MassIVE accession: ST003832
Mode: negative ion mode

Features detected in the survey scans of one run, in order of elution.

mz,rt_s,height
140.966,1132,5.3e4
161.953,1132,4.4e4
303.903,1132,4.3e4
162.906,1133,1.8e5
122.973,1133,1.2e5
306.923,1133,1.1e5
188.872,1133,1.1e5
944.029,1133,8.9e4
966.019,1133,7.7e4
134.986,1133,5.1e4
266.930,1135,1.2e5
115.004,1135,5.2e4
163.017,1136,9.8e4
914.029,1136,8.7e4
759.413,1136,6.2e4
189.010,1136,6.1e4
355.874,1138,3.3e5
726.752,1138,2.4e5
693.768,1138,2.2e5
779.736,1138,1.6e5
620.788,1138,1.5e5
832.717,1138,1.5e5
852.719,1138,1.3e5
843.389,1138,1.2e5
830.054,1138,1.1e5
737.420,1138,9.1e4
905.698,1138,8.2e4
808.064,1138,8.0e4
123.004,1138,7.7e4
688.769,1138,7.0e4
794.734,1138,6.6e4
958.682,1138,5.6e4
114.934,1138,5.5e4
101.013,1138,5.2e4
641.285,1138,4.6e4
621.289,1138,4.2e4
587.799,1139,8.6e4
408.856,1139,3.8e5
673.771,1139,2.0e5
640.783,1139,2.0e5
562.801,1139,1.9e5
746.748,1139,1.9e5
799.732,1139,1.4e5
567.804,1139,1.3e5
701.754,1139,1.1e5
800.059,1139,7.0e4
668.766,1139,6.4e4
807.719,1139,6.3e4
112.988,1139,4.8e4
674.273,1139,4.7e4
356.376,1139,4.3e4
938.680,1139,4.2e4
456.835,1141,5.6e5
522.807,1141,3.2e5
628.774,1141,2.8e5
375.870,1141,2.2e5
461.838,1141,5.4e4
840.708,1141,2.8e5
734.739,1141,1.9e5
754.738,1141,1.5e5
946.673,1141,1.5e5
681.758,1141,1.5e5
117.929,1141,1.4e5
787.723,1141,1.1e5
575.790,1141,9.1e4
200.958,1141,7.9e4
195.906,1141,4.8e4
140.966,1141,4.7e4
648.770,1142,8.2e4
595.786,1142,7.3e4
139.976,1142,6.1e5
194.906,1142,3.0e5
383.857,1142,1.0e5
284.899,1142,9.7e4
962.646,1142,8.7e4
709.741,1142,7.6e4
742.725,1142,7.4e4
689.745,1142,6.3e4
656.757,1142,6.1e4
469.825,1142,6.1e4
636.761,1142,6.0e4
795.709,1142,5.4e4
500.825,1142,5.1e4
583.777,1142,4.9e4
272.883,1142,4.6e4
578.775,1144,1.2e5
326.910,1144,6.6e4
418.840,1144,6.2e4
603.773,1144,6.0e4
697.732,1144,5.5e4
538.780,1144,2.0e5
644.748,1144,1.7e5
363.861,1144,1.5e5
750.716,1144,1.4e5
856.681,1144,1.4e5
288.896,1144,9.1e4
978.620,1144,5.7e4
705.718,1144,5.3e4
477.812,1144,5.0e4
664.743,1144,4.6e4
